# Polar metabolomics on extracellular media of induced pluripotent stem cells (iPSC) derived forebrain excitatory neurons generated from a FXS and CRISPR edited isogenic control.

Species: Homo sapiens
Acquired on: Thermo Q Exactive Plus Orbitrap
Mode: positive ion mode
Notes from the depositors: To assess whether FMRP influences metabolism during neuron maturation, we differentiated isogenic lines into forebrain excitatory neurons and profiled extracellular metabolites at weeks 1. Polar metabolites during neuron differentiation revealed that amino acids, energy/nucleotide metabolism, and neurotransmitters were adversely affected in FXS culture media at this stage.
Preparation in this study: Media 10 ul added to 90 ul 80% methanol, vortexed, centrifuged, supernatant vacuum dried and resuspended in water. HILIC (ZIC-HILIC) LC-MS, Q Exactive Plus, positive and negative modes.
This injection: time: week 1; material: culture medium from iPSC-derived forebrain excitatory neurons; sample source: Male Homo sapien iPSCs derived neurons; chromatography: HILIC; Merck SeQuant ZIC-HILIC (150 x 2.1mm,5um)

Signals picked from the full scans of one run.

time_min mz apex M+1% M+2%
7.19 405.199 1.1e5 - -
7.19 157.989 9.0e4 - -
7.19 85.029 6.6e4 - -
7.19 186.944 5.5e4 - -
7.19 223.144 4.8e4 - -
7.19 187.108 4.7e4 - -
7.21 218.102 3.2e5 - -
7.21 103.039 1.6e5 - -
7.21 137.082 1.0e5 - -
7.21 158.986 8.8e4 - -
7.21 212.033 7.9e4 - -
7.21 333.169 7.0e4 - -
7.21 166.134 6.5e4 - -
7.21 160.133 6.2e4 - -
7.21 162.929 5.8e4 - -
7.21 173.092 5.3e4 - -
7.21 159.149 4.4e4 - -
7.21 291.069 3.7e4 - -
7.21 83.086 3.6e4 - -
7.23 102.092 2.6e5 - -
7.23 164.067 2.4e5 - -
7.23 125.038 1.3e5 - -
7.23 141.051 9.9e4 - -
7.23 202.922 8.9e4 - -
7.23 150.077 7.8e4 - -
7.23 144.928 7.0e4 - -
7.23 91.095 5.9e4 - -
7.23 224.113 5.6e4 - -
7.23 315.048 5.1e4 - -
7.23 117.077 4.3e4 - -
7.23 130.065 2.9e4 - -
7.26 188.035 1.3e5 - -
7.26 162.046 1.1e5 - -
7.26 222.112 9.8e4 - -
7.26 162.095 7.5e4 - -
7.26 155.154 6.4e4 - -
7.26 179.118 5.2e4 - -
7.26 175.144 5.0e4 - -
7.26 96.958 4.9e4 - -
7.26 144.113 4.8e4 - -
7.26 164.128 4.4e4 - -
7.28 111.056 4.4e5 - -
7.28 112.087 4.0e5 - -
7.28 73.077 3.5e5 - -
7.28 113.071 3.0e5 - -
7.28 116.107 2.3e5 - -
7.28 129.102 1.9e5 - -
7.28 127.123 1.1e5 - -
7.28 208.133 9.1e4 - -
7.28 200.068 8.7e4 - -
7.28 89.108 7.7e4 - -
7.28 192.138 7.3e4 - -
7.28 183.149 6.9e4 - -
7.28 162.140 6.3e4 - -
7.28 142.098 6.2e4 - -
7.28 122.007 6.2e4 - -
7.28 148.087 5.9e4 - -
7.28 150.103 5.9e4 - -
7.28 197.129 5.6e4 - -
7.28 75.056 4.6e4 - -
7.28 140.107 4.3e4 - -
7.28 236.164 4.0e4 - -
7.28 183.078 3.9e4 - -
7.28 188.107 3.1e4 - -
7.31 85.077 1.2e5 - -
7.31 146.118 9.3e4 - -
7.31 210.017 7.9e4 - -
7.31 146.165 6.1e4 - -
7.31 165.139 5.7e4 - -
7.31 72.045 5.4e4 - -
7.31 169.142 3.4e4 - -
7.31 193.122 3.0e4 - -
7.31 118.045 2.6e4 - -
7.33 172.097 2.4e5 - -
7.33 118.091 1.4e5 - -
7.33 161.096 1.0e5 - -
7.33 146.060 8.0e4 - -
7.33 147.022 8.0e4 - -
7.33 428.275 6.2e4 - -
7.33 416.373 5.8e4 - -
7.33 188.129 4.3e4 - -
7.33 156.981 4.3e4 - -
7.33 164.107 4.0e4 - -
7.33 175.108 3.2e4 - -
7.36 199.083 2.2e5 - -
7.36 80.948 1.9e5 - -
7.36 149.027 1.2e5 - -
7.36 313.176 8.4e4 - -
7.36 141.006 7.3e4 - -
7.36 121.076 7.2e4 - -
7.36 284.197 6.3e4 - -
7.36 149.096 3.1e4 - -
7.36 185.092 2.9e4 - -
7.38 123.055 3.7e5 - -
7.38 118.099 5.8e4 - -
7.38 140.071 3.9e4 - -
7.38 184.181 3.5e4 - -
7.38 166.046 3.2e4 - -
7.40 172.060 7.7e4 - -
7.40 214.943 6.0e4 - -
7.40 147.055 5.3e4 - -
7.40 118.092 5.3e4 - -
7.40 209.129 4.4e4 - -
7.40 294.032 4.2e4 - -
7.40 216.123 3.1e4 - -
7.40 275.091 2.9e4 - -
7.43 255.101 4.2e5 - -
7.43 292.035 8.5e4 - -
7.43 100.040 5.4e4 - -
7.43 175.913 4.2e4 - -
7.43 131.126 4.0e4 - -
7.43 108.056 3.8e4 - -
7.43 330.129 3.3e4 - -
7.45 181.061 2.9e5 - -
7.45 319.093 2.3e5 - -
7.45 150.058 5.4e4 - -
7.45 233.872 4.4e4 - -
7.45 259.092 4.1e4 - -
7.45 215.158 3.5e4 - -
7.48 156.984 2.8e5 - -
7.48 341.075 1.2e5 - -
7.48 402.148 6.8e4 - -
7.48 164.082 5.7e4 - -
7.48 191.093 4.0e4 - -
7.48 154.980 3.5e4 - -
7.48 206.154 2.8e4 - -
7.50 124.087 3.3e5 - -
7.50 169.074 1.3e5 - -
7.50 316.100 1.2e5 - -
7.50 115.958 5.0e4 - -
7.50 186.149 4.1e4 - -
7.50 216.940 4.0e4 - -
7.50 166.061 3.3e4 - -
7.50 112.112 3.1e4 - -
7.52 137.065 1.2e5 - -
7.52 365.207 7.7e4 - -
7.52 128.107 6.9e4 - -
7.52 241.102 5.9e4 - -
7.52 212.080 5.7e4 - -
7.52 184.030 3.8e4 - -
7.52 112.040 3.5e4 - -
7.52 184.133 3.4e4 - -
7.52 112.059 3.2e4 - -
7.52 120.093 3.2e4 - -
7.52 217.894 3.1e4 - -
7.55 248.113 2.4e5 - -
7.55 186.112 1.5e5 - -
7.55 258.097 1.4e5 - -
7.55 230.102 1.1e5 - -
7.55 260.124 6.9e4 - -
7.55 448.050 5.7e4 - -
7.55 285.047 5.0e4 - -
7.55 362.155 4.6e4 - -
7.55 108.081 4.1e4 - -
7.55 198.965 4.0e4 - -
7.55 73.529 2.8e4 - -
7.57 198.011 2.2e5 - -
7.57 212.104 1.5e5 - -
7.57 713.067 7.4e4 - -
7.57 446.053 6.7e4 - -
7.57 173.916 4.9e4 - -
7.57 342.044 4.5e4 - -
7.57 196.007 3.6e4 - -
7.57 200.962 3.5e4 - -
7.57 194.010 3.2e4 - -
7.60 212.084 1.6e5 - -
7.60 118.082 1.1e5 - -
7.60 215.094 1.0e5 - -
7.60 715.064 9.5e4 - -
7.60 338.050 9.0e4 - -
7.60 212.109 8.2e4 - -
7.60 158.118 7.7e4 - -
7.60 499.057 7.2e4 - -
7.60 711.070 6.7e4 - -
7.60 177.044 6.0e4 - -
7.60 231.875 3.9e4 - -
7.60 709.072 3.3e4 - -
7.60 223.119 3.1e4 - -
7.62 110.072 3.9e5 - -
7.62 232.118 1.7e5 - -
7.62 158.981 1.2e5 - -
7.62 180.087 8.9e4 - -
7.62 165.076 8.7e4 - -
7.62 82.945 8.4e4 - -
7.62 147.065 8.0e4 - -
7.62 240.086 7.9e4 - -
7.62 200.008 7.6e4 - -
7.62 444.056 7.3e4 - -
7.62 340.047 6.9e4 - -
7.62 308.134 5.9e4 - -
7.62 501.054 5.7e4 - -
7.62 132.089 5.5e4 - -
7.62 259.190 5.2e4 - -
7.62 179.041 5.2e4 - -
7.62 201.160 5.1e4 - -
7.62 287.060 4.8e4 - -
7.62 717.060 4.8e4 - -
7.62 137.046 4.6e4 - -
7.62 241.032 4.1e4 - -
7.62 178.086 2.9e4 - -
